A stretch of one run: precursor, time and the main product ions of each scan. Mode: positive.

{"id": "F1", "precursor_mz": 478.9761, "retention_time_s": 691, "mz_values": [303.149,477.215,286.109,287.114,462.215,261.161,132.089,459.164,285.122,460.219,429.097,296.120,405.177,435.187,316.158,425.203,122.059,444.301,105.069,461.228,273.103,120.080,345.164,404.140,463.177,309.175,268.072,327.116,476.257,288.071,398.102,334.029,397.133,417.183,453.142,150.113], "intensity_values": [100,94,68,59,51,49,42,41,40,40,37,37,35,33,30,30,30,30,29,29,27,27,27,26,26,25,24,24,24,23,23,22,21,21,21,21]}

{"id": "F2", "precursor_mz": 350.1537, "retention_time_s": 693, "mz_values": [332.145,350.158,333.146,277.137,305.152,304.139,348.192,130.066,315.101,322.150,323.129,114.039,132.047,278.101,280.050,317.119,103.056,264.119,331.194,261.159,273.124,157.085,348.096,129.090,134.052,120.070,289.098,288.143,316.130,275.169], "intensity_values": [100,51,28,17,12,11,9,9,9,9,8,8,7,7,7,7,6,5,5,5,5,5,5,4,4,4,4,4,4,4]}

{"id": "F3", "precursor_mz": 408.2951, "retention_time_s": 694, "mz_values": [408.289,98.094,365.277,96.044,393.286,406.239,390.157,364.236,388.255,394.250,390.297,335.221,343.137,380.273,392.285,291.109,307.105,326.229,345.272,303.111,297.165,130.060,273.217,406.089,295.125,340.139,328.059,389.221,263.160,150.133,258.086,357.168,143.083,262.166,370.866,371.296], "intensity_values": [100,12,4,3,3,3,3,2,2,2,2,2,2,2,2,2,2,2,2,2,2,2,2,2,2,2,2,2,2,2,1,1,1,1,1,1]}

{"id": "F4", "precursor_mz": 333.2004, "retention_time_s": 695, "mz_values": [333.200,317.166,318.169,285.119,261.095,315.119,282.081,270.098,331.199,299.143,314.202,287.130,273.128,317.277,286.189,304.197,327.319,303.223,124.036,289.110,281.158,300.199,111.028,275.250,316.206,271.137,275.104,319.162,324.241,130.068,298.176,206.114,273.246,278.230,283.110,328.119], "intensity_values": [100,64,32,10,9,8,7,6,6,6,6,6,5,5,5,5,4,4,4,4,4,4,4,4,4,4,4,4,4,3,3,3,3,3,3,3]}

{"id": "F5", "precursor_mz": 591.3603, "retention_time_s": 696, "mz_values": [591.359,573.327,574.334,589.309,430.339,122.068,123.083,298.131,110.065,330.172,393.280,105.072,304.098,285.133,369.130,260.127,555.347,278.058,456.203,484.325,331.100,283.142,547.190,96.051,339.138,353.188,383.177,301.089,360.126,572.134,260.032,413.093,514.192,588.307,115.059,325.179], "intensity_values": [100,16,9,7,6,6,5,4,4,4,3,3,3,3,3,3,3,3,3,2,2,2,2,2,2,2,2,2,2,2,2,2,2,2,2,2]}

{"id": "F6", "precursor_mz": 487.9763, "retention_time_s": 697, "mz_values": [358.126,472.224,360.115,355.225,406.246,257.104,288.093,269.115,344.160,470.306,393.195,278.041,423.144,338.180,486.232,486.128,340.102,396.139,457.184,315.150,436.237,319.127,418.202,485.274,121.100,354.123,361.197,465.328,471.240,130.065,358.236,339.092,359.171,468.167,99.094,274.097], "intensity_values": [100,84,83,76,75,72,72,71,71,71,69,67,66,65,65,63,59,59,58,57,57,55,55,52,51,51,51,51,50,49,47,46,46,46,45,45]}

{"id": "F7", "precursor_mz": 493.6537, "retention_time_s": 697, "mz_values": [491.283,491.399,264.092,478.210,477.197,273.106,296.110,474.180,347.143,313.135,271.120,475.206,476.228,315.144,375.135,446.146,268.109,450.189,326.081,327.198,340.147,432.179,325.168,97.059,361.116,107.036,278.074,451.194,457.206,260.147,334.215,346.184,459.161,417.203,98.091,431.015], "intensity_values": [100,79,70,67,65,64,63,61,58,54,52,50,50,48,48,48,48,48,46,46,46,46,44,44,43,42,42,42,41,40,40,40,40,40,39,39]}

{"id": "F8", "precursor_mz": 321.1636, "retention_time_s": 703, "mz_values": [321.166,291.113,263.120,319.235,292.198,120.084,292.097,307.121,285.179,278.153,302.150,287.093,264.116,279.141,293.196,103.062,265.105,261.126,273.126,319.114,144.092,133.068,303.110,305.153,95.081,145.062,318.224,259.170,151.089,267.088,290.175,301.163,303.223,137.008,220.157,264.242], "intensity_values": [100,46,32,17,16,11,10,7,7,7,6,6,6,6,6,5,5,5,5,5,4,4,4,4,4,4,3,3,3,3,3,3,3,3,3,3]}

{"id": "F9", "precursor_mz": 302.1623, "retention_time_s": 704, "mz_values": [302.160,257.104,288.130,267.135,116.049,286.223,275.139,285.103,287.097,276.109,284.099,94.063,146.069,103.046,272.129,282.147,110.983,123.004,251.078,271.187,255.107,109.011,117.090,114.094,288.019,128.051,138.031,147.070,256.206,264.170,91.048,105.085,107.076,129.063,256.097,105.025], "intensity_values": [100,12,9,8,6,6,5,5,5,5,4,4,4,4,4,4,3,3,3,3,3,3,3,3,3,3,3,3,3,3,3,3,3,3,3,3]}

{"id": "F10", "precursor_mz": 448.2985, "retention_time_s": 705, "mz_values": [448.301,446.279,412.324,384.326,380.304,98.093,413.337,385.326,136.066,381.297,430.265,394.315,429.238,384.159,399.164,411.254,266.129,263.146,352.180,117.072,290.150,293.134,358.134,277.130,285.102,318.089,446.463], "intensity_values": [100,18,14,12,6,5,5,2,2,1,1,1,1,1,1,1,1,1,1,1,1,1,1,1,1,1,1]}

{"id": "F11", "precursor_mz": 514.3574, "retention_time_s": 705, "mz_values": [514.358,396.331,397.333,512.281,98.092,292.113,334.147,480.145,274.104,311.142,302.167,361.139,103.055,330.139,367.235,498.116,494.195,495.251,105.069,275.145,445.109,354.164], "intensity_values": [100,52,18,9,4,4,3,3,3,3,3,3,3,2,2,2,2,2,2,2,2,2]}

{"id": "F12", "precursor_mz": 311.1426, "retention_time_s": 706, "mz_values": [311.144,309.163,294.112,103.052,105.070,275.206,121.074,102.044,292.157,280.184,154.092,104.062,296.050,266.101,293.162,255.142,284.082,284.150,277.117,122.062,283.127,120.040,161.077,285.107,146.062,94.025,96.045,155.067,268.109,306.140], "intensity_values": [100,67,7,7,6,5,5,5,5,5,4,4,4,4,4,3,3,3,3,3,3,3,3,3,3,3,3,3,3,3]}

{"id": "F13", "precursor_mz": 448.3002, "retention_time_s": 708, "mz_values": [448.300,412.329,446.281,384.330,98.092,413.327,380.295,385.340,107.080,136.068,211.134,347.206,414.352,429.193,119.090,397.260,368.289,431.198,419.227,99.092,320.171,270.116,394.308,398.129,445.823,415.189], "intensity_values": [100,14,12,9,6,3,2,2,1,1,1,1,1,1,1,1,1,1,1,1,1,1,1,1,1,1]}

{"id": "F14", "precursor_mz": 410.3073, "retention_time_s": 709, "mz_values": [410.309,98.094,408.289,396.305,105.067,99.099,375.175,394.280,397.296,354.288,392.151,281.068,355.275,337.227,109.029,373.269,382.296,341.217,367.256,378.190,117.070,357.254,368.251,370.207,260.254,107.085,363.192,314.181,194.856,366.245,339.226,96.061,287.228,288.142,145.076,284.118], "intensity_values": [100,18,3,3,3,2,2,1,1,1,1,1,1,1,1,1,1,1,1,1,1,1,1,1,1,1,1,1,1,1,1,1,1,1,1,1]}

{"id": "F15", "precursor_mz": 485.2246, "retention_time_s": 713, "mz_values": [392.162,393.182,312.167,340.071,273.157,319.124,483.169,371.252,291.113,307.113,364.134,378.143,469.295,373.240,354.137,337.082,454.248,275.133,277.146,132.083,467.186,470.224,439.196,299.192,385.143,405.177,107.091,267.072,395.166,283.163,303.163,440.249,258.120,360.160,362.121,288.111], "intensity_values": [100,20,19,18,16,15,15,14,13,13,13,12,12,11,11,11,11,11,11,10,10,10,10,10,10,10,9,9,9,9,9,9,9,9,9,9]}

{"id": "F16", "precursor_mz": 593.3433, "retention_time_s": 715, "mz_values": [593.342,281.106,591.339,575.330,411.285,573.326,122.073,124.085,576.342,110.073,283.109,576.211,123.085,379.118,575.169,349.256,120.083,574.334,577.324,304.060,296.092,382.102,320.185,274.087,421.176,393.280,464.240,590.392,303.146,289.041,298.150,385.151,460.242,412.280,256.062,430.293], "intensity_values": [100,8,8,8,7,7,5,5,5,5,4,4,4,4,3,3,3,3,3,3,3,3,3,3,3,3,3,3,3,3,3,2,2,2,2,2]}

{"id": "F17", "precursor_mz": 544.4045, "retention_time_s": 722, "mz_values": [544.405,398.346,399.347,98.095,542.326], "intensity_values": [100,35,11,6,2]}

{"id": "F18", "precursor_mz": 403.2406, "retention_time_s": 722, "mz_values": [403.243,373.198,358.170,357.161,345.192,275.156,387.210,330.168,374.194,388.211,329.168,359.185,369.219,346.196,401.206,355.182,343.194,341.202,356.178,385.223,375.209,331.189,371.206,351.241,317.198,386.242,312.234,274.147,328.175,370.194], "intensity_values": [100,25,10,8,6,5,5,5,4,3,2,2,2,2,2,2,2,2,1,1,1,1,1,1,1,1,1,1,1,1]}

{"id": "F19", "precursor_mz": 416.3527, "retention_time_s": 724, "mz_values": [416.357,414.341,98.094], "intensity_values": [100,71,6]}

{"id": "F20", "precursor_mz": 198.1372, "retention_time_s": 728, "mz_values": [98.059,91.063,154.069,121.064,109.060,128.944,186.984,115.059,124.118,108.996,102.024,153.851], "intensity_values": [100,74,34,33,32,32,26,24,23,9,8,8]}

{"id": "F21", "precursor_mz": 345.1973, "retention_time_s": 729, "mz_values": [345.198,330.174,315.156,317.172,331.180,302.137,329.168,301.147,291.197,316.159,289.136,299.135,287.152,288.143,314.160,273.137,261.146,300.124,303.145,105.065,272.143,343.196,313.125,260.136,286.114,332.178,106.043,123.084,308.156,293.207,311.168,274.147,284.106,298.156,271.108,275.123], "intensity_values": [100,15,12,10,10,8,7,5,5,4,4,4,3,3,3,2,2,2,2,2,1,1,1,1,1,1,1,1,1,1,1,1,1,1,1,1]}

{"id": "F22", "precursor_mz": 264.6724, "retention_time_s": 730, "mz_values": [257.160,128.054,103.048,263.103,104.050,117.042,188.010,259.130,91.060,101.033,111.057,130.073,99.026,124.095,261.165,143.073,154.086,115.084,119.033,132.090,136.057], "intensity_values": [100,22,21,20,17,17,17,16,14,13,13,13,12,12,12,12,12,11,11,11,11]}

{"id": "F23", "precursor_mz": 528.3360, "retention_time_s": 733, "mz_values": [528.339,512.321,498.301,513.309,526.302,315.190,357.244,499.275,468.232,396.207,526.177,447.132,355.195,412.298,473.246,298.146,394.296,136.061,307.154,484.324,387.086,316.053,525.346,497.297,371.258,429.097,455.228,500.288,143.045,432.244,335.185,399.209,514.297,118.059,337.081,372.272], "intensity_values": [100,16,16,15,14,8,8,7,6,6,5,5,5,5,5,5,5,4,4,4,4,4,4,4,4,4,4,4,4,4,4,4,4,3,3,3]}

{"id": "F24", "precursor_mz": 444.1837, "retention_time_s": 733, "mz_values": [442.334,396.328,298.152,353.259,371.255,326.140,136.052,382.312,380.156,299.155,119.049,132.079,372.261,426.326,307.103,424.096,399.112,266.100,425.258,397.338,105.063,98.093,293.207,309.108,413.176,286.168,398.182,292.167,348.112,411.215,416.311,262.106,327.158,425.076,291.215,396.214], "intensity_values": [100,47,21,20,16,14,13,13,12,12,12,12,12,12,11,11,11,10,10,10,9,9,9,9,8,8,8,8,8,8,8,7,7,7,7,7]}

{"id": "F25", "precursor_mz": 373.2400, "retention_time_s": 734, "mz_values": [373.236,357.201,358.207,339.185,355.242,340.194,359.198,331.207,371.169,337.249,342.166,356.221,325.169,343.177,295.095,341.190,317.184,316.198,353.249,319.148,311.117,103.056,105.074,315.190,274.158,299.159,326.171,348.152,281.089], "intensity_values": [100,33,19,12,10,8,6,4,4,4,3,3,3,3,2,2,2,2,2,2,2,2,2,1,1,1,1,1,1]}

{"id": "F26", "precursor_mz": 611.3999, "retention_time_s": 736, "mz_values": [609.302,382.320,353.218,480.257,283.059,595.256,344.224,420.155,475.195,579.232,337.168,95.040,334.210,289.096,285.144,315.132,387.232,415.247,580.151,331.121,331.219,280.117,403.121,425.275,345.191,593.306,329.084,373.316,120.068,282.130,592.200,577.321,320.131,316.115,359.202,421.142], "intensity_values": [100,72,56,52,50,49,41,41,41,39,38,37,36,35,35,35,35,34,34,33,33,32,32,32,31,31,30,30,30,29,28,28,27,27,27,27]}

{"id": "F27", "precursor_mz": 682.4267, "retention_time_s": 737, "mz_values": [682.423,502.351,680.403,664.453,607.396,504.140,351.205,352.258,410.156,374.228,472.158,391.202,550.267,448.164,302.184,366.176,498.996,327.138,353.276,503.334,520.334,679.265,331.219,420.133,574.190,365.175,374.133,382.135,351.089,641.169,663.418,291.191,105.032,339.710,406.236,263.071], "intensity_values": [100,43,21,17,14,14,14,14,13,13,13,13,13,12,12,12,12,12,12,12,12,11,11,11,11,10,10,10,10,10,10,10,10,10,10,10]}

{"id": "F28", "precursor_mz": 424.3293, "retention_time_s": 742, "mz_values": [406.318,422.273,369.246,405.278,292.168,134.099,105.073,407.307,388.246,407.154,313.125,135.105,405.131,107.091,289.185,290.104,370.259,408.327,110.074,355.251,387.245,354.102,357.137,409.155,288.155,121.100,323.167,266.094,152.054,305.105,359.273,381.209,394.171,327.217,362.165,363.147], "intensity_values": [100,48,43,25,23,16,15,15,13,13,12,12,12,11,11,11,10,10,10,10,10,9,9,9,8,8,7,7,7,7,7,7,7,7,7,7]}

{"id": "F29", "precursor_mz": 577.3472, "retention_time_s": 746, "mz_values": [559.335,577.347,560.339,281.106,110.069,283.120,124.089,123.081,122.075,277.215,561.337,282.108,265.110,144.050,575.339], "intensity_values": [100,79,46,27,25,24,19,18,16,14,9,7,6,5,4]}

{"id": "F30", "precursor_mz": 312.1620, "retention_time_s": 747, "mz_values": [312.161,294.151,295.154,130.064,310.281,266.150,284.167], "intensity_values": [100,42,8,3,2,2,2]}

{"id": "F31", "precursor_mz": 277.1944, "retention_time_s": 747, "mz_values": [104.051,259.175,130.047,260.182,272.168,125.098,135.037,119.076,147.065,118.060,95.002,99.980,105.059,120.064,261.072,247.106,91.046,246.081,121.033,257.090,275.152,101.089,264.131,271.111,258.221,151.106,115.056,109.102,263.105,130.156,249.108,143.072,105.978,242.169], "intensity_values": [100,55,25,22,18,16,15,15,15,14,14,13,12,12,12,12,12,12,11,11,11,10,10,10,10,10,9,9,9,8,7,6,6,6]}

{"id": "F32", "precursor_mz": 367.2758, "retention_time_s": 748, "mz_values": [365.197,331.220,293.204,351.216,108.083,123.071,333.212,105.072,323.054,296.060,332.225,271.248,107.108,96.045,334.099,107.048,294.224,333.089,322.123,347.182,290.100,306.013,275.183,309.233,306.178,308.095,346.151,352.312,117.072,289.145,312.157,324.148,294.113,317.160,279.124,296.164], "intensity_values": [100,49,38,30,28,27,26,23,21,19,19,19,19,17,16,15,15,15,15,15,15,15,14,14,14,14,14,14,13,13,13,13,13,13,13,13]}

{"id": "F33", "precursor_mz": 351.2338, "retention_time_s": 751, "mz_values": [349.213,263.150,291.122,331.101,333.184,328.194,274.157,308.141,104.057,334.112,272.213,323.184,305.132,253.092,292.100,320.111,319.170,336.166,127.064,274.980,136.058,271.150,289.192,105.028,123.061,283.115,310.122,258.112,272.113,284.004,309.189,129.058,280.110,294.212,285.133,329.076], "intensity_values": [100,68,51,51,51,44,43,43,41,41,40,39,38,35,34,34,33,31,30,30,29,29,29,29,28,27,27,26,26,26,26,25,25,25,24,24]}

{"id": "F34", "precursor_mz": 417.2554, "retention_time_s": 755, "mz_values": [417.257,415.337,387.214,359.207,372.186,401.217,388.223,402.225,371.178,344.188,369.193,373.210,289.165,357.218,343.174,360.246,415.142,98.091,341.198,314.201,331.189,342.204,358.190], "intensity_values": [100,38,23,10,7,5,5,4,4,3,3,3,3,2,2,2,2,2,2,2,2,2,2]}

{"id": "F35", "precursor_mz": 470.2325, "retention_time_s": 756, "mz_values": [470.234,122.069,468.237,110.072,405.314,281.112,423.336,335.171,451.331,311.183,392.163,454.253,424.319,123.083,436.219,105.067,107.102,407.319,282.115,393.320,421.289,437.234,366.257,370.140,343.162,407.198,293.136,432.216,335.682,116.071,279.173,315.094,334.201,452.209,325.086,329.168], "intensity_values": [100,14,13,11,11,10,9,6,6,6,5,5,5,5,5,5,5,5,4,4,4,4,4,4,4,4,4,4,4,3,3,3,3,3,3,3]}

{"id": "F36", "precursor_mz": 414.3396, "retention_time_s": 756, "mz_values": [414.341,98.094,387.211,412.308,359.214,371.172,396.329,401.211,381.139,396.178,372.202,107.078,333.195,353.161,99.094,385.234,351.118,395.286,370.161,300.121,289.189,341.220,398.201,105.068,313.075,308.145,292.089,307.144,365.148,232.275,279.205,299.106,130.059,328.173,352.196,357.225], "intensity_values": [100,7,6,5,3,3,2,1,1,1,1,1,1,1,1,1,1,1,1,1,1,1,1,1,1,1,1,1,1,1,1,1,1,1,1,1]}

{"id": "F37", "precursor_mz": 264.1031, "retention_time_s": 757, "mz_values": [264.103,107.060,117.063,95.054,91.050,108.047,106.060,154.074,207.138,101.947,114.024,132.094,262.096,120.053,146.075,234.095,193.071,208.104,105.076,129.050,248.178,158.092,102.041,104.051,261.957,249.887], "intensity_values": [100,41,23,19,14,13,12,12,12,12,10,10,10,9,9,9,8,8,8,8,7,6,6,6,5,4]}

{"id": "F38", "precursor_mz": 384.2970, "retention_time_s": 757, "mz_values": [367.273,309.214,117.091,382.224,368.260,118.095,321.121,369.241,326.170,355.190,284.121,337.197,322.132,301.137,328.197,311.209,320.127,238.079,263.143,279.130,351.180,146.058,303.150,327.162,291.182,98.087,365.262,130.063,110.065,283.200,341.198,265.125,338.152,366.154,111.056,137.079], "intensity_values": [100,28,25,23,20,19,11,10,10,9,8,8,7,7,7,6,6,6,6,6,6,6,6,6,6,5,5,5,5,5,5,5,5,5,5,5]}

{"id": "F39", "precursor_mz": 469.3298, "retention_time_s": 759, "mz_values": [469.329,467.227,122.071,107.096,281.103,424.331,453.256,451.312,436.150,423.317,116.059,432.146,337.218,282.113,284.135,340.134,300.178,119.078,364.662,411.230,355.144,121.104,423.191,329.156,343.182,387.169,422.164,294.108,257.137,312.118,310.115,315.148,334.198,301.115,433.275,437.264], "intensity_values": [100,94,84,74,65,64,62,57,51,49,45,43,42,40,40,40,39,39,38,38,38,36,36,36,34,34,34,34,32,32,32,32,32,31,31,31]}

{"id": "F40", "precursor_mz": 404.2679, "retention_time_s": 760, "mz_values": [404.271,351.189,369.261,402.254,136.067,371.224,339.240,386.274,353.252,385.231,361.225,270.105,108.060,358.180,307.178,263.095,121.061,333.111,282.090,337.151,374.218,389.186,264.115,291.020,304.722,105.079,269.182,134.120,352.066,359.188,386.387,121.106,285.225,316.174,367.219,396.712], "intensity_values": [100,12,8,8,7,7,6,6,6,6,5,5,5,5,5,5,5,4,4,4,4,4,4,4,4,4,4,4,4,4,4,4,4,4,4,4]}

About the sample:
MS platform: micrOTOF-Q II
Preparation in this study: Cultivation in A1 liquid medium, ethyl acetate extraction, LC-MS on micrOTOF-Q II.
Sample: run type: medium control; material: culture extract; extract: ethyl acetate; medium: A1 liquid medium
Data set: Dataset Creation from GNPS Molcular Networking - LOTE03
Keywords: Marine, Bacteria
Accession: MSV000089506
